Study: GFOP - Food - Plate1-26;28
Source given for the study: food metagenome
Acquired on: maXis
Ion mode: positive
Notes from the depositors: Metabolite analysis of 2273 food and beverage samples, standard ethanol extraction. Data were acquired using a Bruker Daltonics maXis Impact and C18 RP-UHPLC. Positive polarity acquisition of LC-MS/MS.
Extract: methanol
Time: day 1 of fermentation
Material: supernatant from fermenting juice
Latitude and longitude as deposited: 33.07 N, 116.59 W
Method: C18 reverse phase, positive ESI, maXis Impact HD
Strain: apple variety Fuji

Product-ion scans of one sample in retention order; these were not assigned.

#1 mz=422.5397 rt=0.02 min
[149.0126, 10000], [131.0010, 7246], [167.0224, 3875], [393.9706, 2137], [98.9757, 1219], [415.9669, 1191], [185.0350, 1133]

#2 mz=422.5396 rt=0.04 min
[131.0011, 10000], [149.0117, 9756], [167.0227, 6909], [377.0190, 1788], [393.9681, 1416], [112.9922, 1173], [185.0322, 1173], [116.9872, 1116], [151.0110, 1116]

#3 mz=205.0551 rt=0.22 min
[174.9852, 10000], [156.9734, 6284], [119.0185, 3015], [138.9635, 3005], [84.9600, 2920], [131.0182, 1908], [98.9753, 1790], [164.9912, 1454], [133.0333, 1438], [176.9805, 1416]

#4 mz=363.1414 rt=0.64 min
[304.0927, 10000], [278.1129, 4951], [203.0530, 3269], [260.1031, 3164], [305.0955, 2306], [185.0411, 1389], [86.0358, 1342], [279.1137, 839], [150.0548, 536], [232.1076, 533]

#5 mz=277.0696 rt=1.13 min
[217.0488, 10000], [105.0332, 1798], [189.0539, 1597], [147.0467, 1307], [218.0513, 1208], [220.0935, 862], [164.9847, 790], [143.0528, 640], [157.0652, 635], [115.0520, 594]

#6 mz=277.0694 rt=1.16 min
[217.0488, 10000], [105.0343, 4514], [147.0438, 1021], [189.0518, 959], [149.0106, 909], [164.9823, 699], [218.0520, 668], [161.0575, 575], [221.0318, 563], [169.0649, 495]

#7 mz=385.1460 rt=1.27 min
[203.0519, 10000], [205.0679, 4575], [385.1484, 4119], [204.0525, 1046], [149.0102, 496]

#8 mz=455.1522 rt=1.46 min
[455.1530, 10000], [367.0698, 3794], [145.1203, 1912], [109.1011, 1163], [151.0775, 1074], [163.1309, 1039], [274.0679, 1011], [127.1113, 942], [295.0774, 935], [193.0480, 921]

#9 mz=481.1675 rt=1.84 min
[481.1707, 10000], [437.1772, 5000], [438.1831, 1520], [249.0723, 812], [163.0390, 535], [203.0534, 454], [275.1222, 401], [293.0915, 313], [439.1775, 271]

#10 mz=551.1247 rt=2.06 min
[163.0386, 10000], [429.0697, 1289], [164.0427, 1100], [411.0605, 1093], [135.0434, 523], [273.0275, 517], [393.0476, 450], [145.0275, 442]

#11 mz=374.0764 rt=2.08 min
[163.0386, 10000], [135.0429, 1309], [145.0272, 1196], [164.0417, 1009], [273.0287, 812]

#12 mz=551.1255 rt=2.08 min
[163.0388, 10000], [429.0696, 1300], [164.0418, 1075], [411.0600, 887], [273.0279, 780], [145.0278, 479], [393.0504, 419]

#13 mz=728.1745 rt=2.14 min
[377.0843, 10000], [163.0387, 6987], [378.0880, 1241], [375.1269, 956], [374.0752, 831], [164.0419, 741], [355.1022, 693], [585.1132, 549]

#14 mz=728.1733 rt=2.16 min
[377.0841, 10000], [163.0387, 8203], [378.0870, 1350], [374.0773, 1096], [355.1031, 821], [164.0426, 724], [585.1147, 674], [375.1271, 633], [429.0708, 409]

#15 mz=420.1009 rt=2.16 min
[163.0382, 10000], [135.0436, 1383], [273.0280, 1176], [145.0275, 935], [164.0417, 823], [411.0597, 786], [250.0533, 663], [249.0289, 589], [231.0185, 514], [267.0394, 490]

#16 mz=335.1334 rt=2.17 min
[163.0388, 10000], [135.0454, 1364], [267.0415, 1111], [309.0483, 1092], [167.0225, 956], [159.1016, 888], [143.0032, 878], [149.0110, 878], [164.0451, 878], [285.0489, 859]

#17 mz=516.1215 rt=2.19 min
[163.0388, 10000], [411.0608, 1499], [429.0694, 1224], [164.0422, 1208], [231.0217, 906], [273.0250, 845], [135.0433, 839], [393.0516, 654], [145.0295, 599], [295.0670, 500]

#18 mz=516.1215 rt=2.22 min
[163.0377, 10000], [145.0291, 1353], [164.0429, 1190], [429.0703, 1058], [135.0424, 954], [295.0613, 762], [387.1397, 753], [273.0275, 748], [411.0591, 723], [152.0714, 708]

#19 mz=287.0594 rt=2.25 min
[163.0385, 10000], [149.0120, 3533], [135.0438, 2979], [167.0220, 2052], [145.0287, 1708], [131.0005, 1381], [117.0335, 1259], [85.0285, 923], [237.0281, 919], [161.0116, 884]

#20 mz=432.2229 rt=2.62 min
[218.1024, 10000], [177.0548, 1597], [143.0331, 1450], [123.1173, 1431], [432.2247, 1207], [219.1033, 1129], [161.0446, 483], [244.1200, 429], [102.0916, 424]

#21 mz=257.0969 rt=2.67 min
[98.9755, 10000], [158.9970, 7529], [177.0072, 5732], [116.9862, 4646], [134.9952, 3386], [155.0010, 3188], [219.0164, 3030], [140.9865, 3010], [249.0291, 2979], [161.0124, 2556]

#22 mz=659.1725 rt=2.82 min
[318.0764, 10000], [279.0958, 2544], [288.1040, 2308], [319.0787, 2277], [381.1089, 2074], [470.1952, 1991], [449.0947, 1294], [292.0610, 1262], [158.0609, 1173], [189.1268, 1104]

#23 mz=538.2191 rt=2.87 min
[153.0906, 10000], [163.0390, 8945], [248.0918, 8745], [361.0937, 8481], [135.0796, 8120], [191.1409, 7163], [177.0559, 5942], [207.1362, 5645], [477.1559, 5645], [239.0904, 4456]

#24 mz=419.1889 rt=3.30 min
[419.1882, 10000], [365.1494, 2527], [163.0385, 1713], [323.0578, 1415], [149.0968, 938], [231.0140, 904], [192.0813, 893], [417.2816, 786], [237.0327, 753], [177.0066, 741]

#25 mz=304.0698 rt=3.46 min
[229.0490, 10000], [153.0175, 8148], [107.0488, 7593], [137.0220, 6401], [243.0170, 6401], [257.0436, 5028], [165.0166, 4492], [201.0544, 4231], [261.0294, 3507], [285.0395, 3117]

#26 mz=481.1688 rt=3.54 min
[481.1678, 10000], [317.0661, 7017], [318.0682, 1488], [302.0438, 403]

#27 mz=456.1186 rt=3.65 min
[331.0489, 10000], [349.0592, 9990], [313.0379, 2588], [107.0487, 2068], [332.0527, 1907], [350.0641, 1874], [247.0532, 1249], [275.0895, 1238], [297.0730, 1042], [169.0490, 1038]

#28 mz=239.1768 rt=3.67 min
[221.1061, 10000], [193.0753, 9214], [203.0947, 6606], [175.0636, 4946], [207.0893, 4736], [120.0620, 3298], [219.0928, 2593], [161.0482, 2109], [185.0836, 2043], [129.0654, 2021]

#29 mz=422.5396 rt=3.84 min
[149.0119, 10000], [131.0024, 9307], [167.0218, 4939], [147.0434, 4023], [98.9756, 2744], [202.1050, 2683], [145.0505, 2277], [277.0543, 2032], [393.9750, 1971]

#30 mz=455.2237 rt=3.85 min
[291.1565, 10000], [292.1602, 1667], [293.1712, 1161], [453.2098, 892], [455.2269, 844]

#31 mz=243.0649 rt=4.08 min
[243.0650, 10000], [187.0493, 1783], [187.0723, 1700], [177.0546, 924], [141.0325, 737], [215.0724, 614], [131.0010, 540], [103.0535, 521], [147.0411, 477], [167.0211, 477]

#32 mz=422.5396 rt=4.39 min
[149.0112, 10000], [167.0216, 8779], [131.0014, 6367], [223.0488, 4023], [156.0764, 3367], [112.9915, 2756], [207.0223, 2292], [98.9765, 2195], [161.0130, 2170], [241.0639, 1902]

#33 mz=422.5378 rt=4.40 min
[149.0112, 10000], [131.0023, 7500], [204.0627, 5557], [167.0217, 3809], [133.0533, 2520], [156.0782, 2301], [134.9946, 2202], [98.9766, 2142], [237.0260, 1885], [245.0360, 1846]

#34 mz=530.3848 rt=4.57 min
[530.3838, 10000], [116.1063, 1106], [251.0093, 632], [512.3723, 538], [353.0415, 501], [263.0099, 434], [123.1145, 324], [116.0682, 284], [232.9933, 278], [281.0141, 278]

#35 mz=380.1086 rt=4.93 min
[200.0437, 10000], [203.0514, 9810], [201.0504, 5493], [191.0384, 4192], [155.0291, 2292], [192.0465, 1910], [164.0334, 1863], [170.0341, 1627], [209.0496, 1528], [202.0514, 1266]

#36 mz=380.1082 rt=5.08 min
[200.0441, 10000], [203.0517, 7505], [191.0388, 4590], [201.0522, 3418], [155.0275, 2808], [192.0453, 2017], [156.0347, 1554], [161.0280, 1191], [170.0345, 1107], [202.0599, 939]

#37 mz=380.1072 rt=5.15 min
[200.0444, 10000], [203.0521, 6514], [201.0514, 4534], [191.0383, 2903], [155.0280, 1790], [156.0361, 1421], [170.0335, 1146], [182.0329, 1021], [209.0502, 968], [161.0297, 958]

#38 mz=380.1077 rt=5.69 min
[200.0435, 10000], [203.0508, 5962], [201.0503, 4021], [191.0388, 3220], [155.0281, 1638], [156.0354, 1567], [202.0582, 1521], [192.0471, 1305], [182.0330, 974], [189.0046, 971]

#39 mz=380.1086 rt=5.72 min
[200.0444, 10000], [203.0521, 8813], [201.0518, 4702], [191.0381, 3540], [192.0470, 2162], [155.0278, 2002], [164.0336, 1844], [209.0503, 1527], [170.0321, 1036], [189.0057, 1036]

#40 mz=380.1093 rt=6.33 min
[200.0441, 10000], [203.0519, 7441], [201.0507, 4390], [191.0384, 3521], [155.0289, 2703], [164.0331, 1681], [202.0617, 1434], [170.0329, 1346], [161.0282, 1140], [219.0165, 1137]

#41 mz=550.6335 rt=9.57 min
[550.6288, 10000], [203.0522, 1824], [298.3405, 435], [204.0573, 316], [205.0691, 269]

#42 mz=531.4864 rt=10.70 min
[531.4864, 10000], [365.1042, 9829], [203.0521, 4216], [185.0420, 2277], [426.7999, 1323], [366.1090, 1018], [336.8017, 765], [334.8067, 577], [178.9966, 571], [424.8098, 564]

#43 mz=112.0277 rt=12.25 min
[106.0143, 10000], [102.9546, 8208], [72.9382, 7544], [97.0091, 6348], [101.9481, 6147], [99.9501, 5713], [90.9479, 5581], [82.9806, 5083], [93.0213, 5015], [59.9331, 4717]

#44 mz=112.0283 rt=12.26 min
[93.0216, 10000], [97.0082, 7285], [82.9808, 7085], [90.9471, 6533], [72.9381, 6182], [56.9679, 6064], [100.9916, 6025], [99.9490, 5903], [106.0138, 5513], [101.9485, 4607]

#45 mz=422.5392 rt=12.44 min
[149.0117, 10000], [131.0010, 9810], [167.0238, 6865], [112.9912, 2039], [247.9057, 1915], [98.9767, 1779], [265.9149, 1669], [413.9750, 1519], [252.8737, 1464], [223.0507, 1395]

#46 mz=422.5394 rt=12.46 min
[149.0116, 10000], [131.0013, 6450], [167.0213, 5562], [112.9911, 1877], [98.9762, 1829], [247.9122, 1541], [265.9177, 1456], [309.9497, 1456], [415.9707, 1456], [290.9359, 1312]
